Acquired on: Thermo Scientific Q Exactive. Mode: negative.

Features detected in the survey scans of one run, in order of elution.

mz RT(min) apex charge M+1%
183.037 1.03 2.0e5 - -
304.086 1.03 1.1e5 - -
165.041 1.04 2.4e5 - -
141.017 1.05 3.0e5 - -
146.966 1.05 2.8e5 - -
85.004 1.05 2.5e5 - -
96.969 1.05 2.0e5 - -
85.999 1.05 1.9e5 - -
115.004 1.05 1.4e5 - -
103.015 1.05 1.3e5 - -
134.895 1.08 4.6e5 - -
116.928 1.08 3.6e5 - -
98.949 1.08 2.8e5 - -
132.868 1.08 2.7e5 - -
134.865 1.08 2.3e5 - -
201.025 1.08 1.8e5 - -
96.960 1.08 1.6e5 - -
99.926 1.08 1.6e5 - -
136.891 1.08 1.5e5 - -
217.003 1.08 1.4e5 - -
209.949 1.08 1.3e5 - -
134.894 1.11 2.5e5 - -
194.906 1.12 2.3e5 - -
116.934 1.13 9.8e4 - -
141.017 1.16 2.8e5 - -
115.003 1.16 2.3e5 - -
85.999 1.16 2.0e5 - -
96.969 1.16 1.1e5 - -
129.019 1.16 9.9e4 - -
123.902 1.17 7.0e5 - -
114.936 1.17 4.9e5 - -
116.934 1.17 2.2e5 - -
132.868 1.17 2.1e5 - -
98.949 1.17 1.9e5 - -
134.894 1.17 1.8e5 - -
134.865 1.17 1.6e5 - -
236.953 1.17 9.8e4 - -
99.926 1.17 9.8e4 - -
208.934 1.24 3.8e5 - -
300.968 1.24 2.2e5 - -
210.931 1.24 1.4e5 - -
336.898 1.24 1.4e5 1 22
250.981 1.24 1.3e5 - -
235.953 1.26 5.3e5 - -
278.000 1.26 2.0e5 - -
124.984 1.30 3.3e5 - -
146.966 1.30 2.3e5 - -
339.927 1.30 1.5e5 - -
103.015 1.30 1.4e5 - -
85.004 1.30 1.2e5 - -
75.008 1.32 5.8e5 1 3
115.040 1.32 3.5e5 - -
171.020 1.33 9.9e4 - -
210.931 1.37 1.5e5 - -
146.024 1.37 1.1e5 - -
80.917 1.38 1.2e5 - -
208.934 1.50 3.9e5 - -
154.947 1.76 1.2e5 - -
172.958 1.76 2.2e5 - -
250.981 1.76 1.4e5 - -
196.994 1.83 2.1e5 - -
207.994 1.91 1.1e5 2 24
300.140 1.93 1.0e5 2 40
222.093 1.95 1.3e5 - -
98.949 1.95 2.1e5 - -
307.129 1.95 1.4e5 2 36
259.111 1.96 4.3e5 2 26
500.101 1.96 2.4e5 1 25
301.093 1.96 1.3e5 2 36
258.103 1.96 1.2e5 2 24
505.226 1.96 1.1e5 1 29
221.085 1.96 1.0e5 - -
281.132 1.96 9.9e4 2 35
268.041 1.97 1.5e5 2 29
321.043 1.97 3.9e5 1 17
305.049 1.98 6.8e5 1 17
217.976 1.98 4.5e5 - -
421.226 1.98 2.6e5 1 24
498.930 1.98 1.5e5 - -
302.137 1.98 1.5e5 2 33
220.968 1.99 1.6e5 - -
308.137 1.99 5.5e5 2 37
295.129 1.99 3.7e5 2 34
287.114 1.99 1.9e5 2 30
218.979 2.00 1.6e5 - -
288.122 2.00 4.3e5 2 30
295.613 2.00 1.3e5 - -
300.122 2.00 1.1e5 2 33
479.319 2.01 2.1e5 1 33
309.174 2.01 2.1e5 1 15
484.304 2.01 1.9e5 1 25
294.104 2.01 1.4e5 - -
279.163 2.01 1.3e5 1 17
497.184 2.01 1.1e5 - -
281.124 2.02 8.2e5 2 26
289.130 2.02 5.1e5 2 38
307.111 2.02 1.9e5 2 34
294.122 2.02 1.3e5 - -
339.199 2.03 8.2e5 1 20
295.111 2.03 4.3e5 - -
481.299 2.03 4.0e5 1 29
216.994 2.03 3.9e5 2 18
290.083 2.03 2.0e5 - -
266.101 2.03 1.1e5 2 27
353.200 2.03 1.0e5 - -
200.986 2.03 1.0e5 - -
315.127 2.04 3.8e5 2 46
280.040 2.04 2.6e5 - -
316.636 2.04 2.1e5 - -
212.979 2.04 1.4e5 - -
309.629 2.04 1.3e5 - -
307.064 2.04 1.3e5 - -
302.119 2.04 1.2e5 - -
315.109 2.05 1.4e5 2 40
296.065 2.05 9.9e4 - -
301.129 2.05 3.9e5 - -
303.127 2.05 2.7e5 - -
168.989 2.05 1.3e5 - -
267.098 2.05 1.2e5 - -
316.135 2.06 6.0e5 - -
267.109 2.06 2.4e5 2 29
310.135 2.06 1.9e5 - -
239.997 2.06 2.0e5 - -
250.145 2.07 3.3e5 - -
289.122 2.07 1.3e5 2 26
215.997 2.07 1.2e5 - -
377.160 2.07 1.0e5 - -
297.153 2.08 7.9e5 1 18
309.127 2.08 3.8e5 - -
201.022 2.08 1.7e5 - -
224.062 2.08 1.4e5 2 22
302.101 2.08 1.4e5 - -
308.119 2.08 6.9e5 2 33
489.277 2.08 3.9e5 1 35
547.282 2.08 2.8e5 1 34
316.117 2.08 2.1e5 2 37
536.286 2.08 1.7e5 - -
246.075 2.09 3.2e5 2 25
299.629 2.09 1.9e5 - -
249.149 2.09 1.5e5 - -
268.106 2.09 1.1e5 2 34
304.135 2.09 1.9e5 - -
535.283 2.10 5.0e5 - -
301.139 2.10 4.9e5 - -
283.110 2.10 2.5e5 1 16
323.124 2.10 2.3e5 2 36
653.301 2.10 2.1e5 - -
537.324 2.10 1.6e5 - -
321.174 2.11 2.7e5 1 18
497.293 2.11 2.2e5 1 26
324.132 2.12 3.0e5 2 42
317.212 2.12 1.4e5 1 30
471.149 2.12 1.3e5 1 23
230.996 2.12 1.2e5 - -
297.127 2.13 5.5e5 2 31
817.501 2.13 5.2e5 1 51
243.992 2.13 4.5e5 1 10
815.485 2.13 1.7e5 1 58
263.583 2.13 1.5e5 2 23
284.606 2.13 1.3e5 - -
499.309 2.13 1.1e5 - -
298.072 2.13 1.0e5 - -
247.082 2.13 2.9e5 - -
294.627 2.13 1.4e5 - -
297.243 2.13 1.2e5 - -
223.134 2.14 3.3e5 1 13
287.619 2.14 1.8e5 - -
230.013 2.14 1.1e5 - -
761.216 2.14 1.0e5 - -
268.997 2.15 1.7e5 - -
315.196 2.15 1.6e5 1 24
553.319 2.15 9.8e4 - -
280.612 2.15 6.8e5 2 35
269.212 2.15 1.3e5 - -
373.180 2.16 1.5e5 1 33
239.013 2.16 6.6e5 1 9
290.083 2.16 3.4e5 2 23
257.176 2.16 1.8e5 1 19
217.017 2.16 1.6e5 - -
434.238 2.16 1.5e5 1 37
105.920 2.16 1.1e5 - -
495.278 2.16 1.0e5 - -
281.619 2.17 2.0e5 2 44
229.958 2.17 1.8e5 - -
183.175 2.17 1.1e5 - -
303.109 2.18 5.4e5 2 34
430.205 2.18 9.8e4 - -
551.268 2.18 1.7e5 1 36
277.598 2.18 1.1e5 - -
307.627 2.20 3.7e5 2 32
293.612 2.20 2.3e5 - -
451.273 2.20 1.8e5 1 28
209.118 2.20 1.7e5 - -
317.125 2.20 1.3e5 - -
225.133 2.20 9.8e4 - -
203.002 2.20 2.1e5 - -
497.167 2.20 1.6e5 1 25
304.117 2.22 2.0e5 2 32
239.129 2.22 1.7e5 1 14
241.072 2.22 1.5e5 2 25
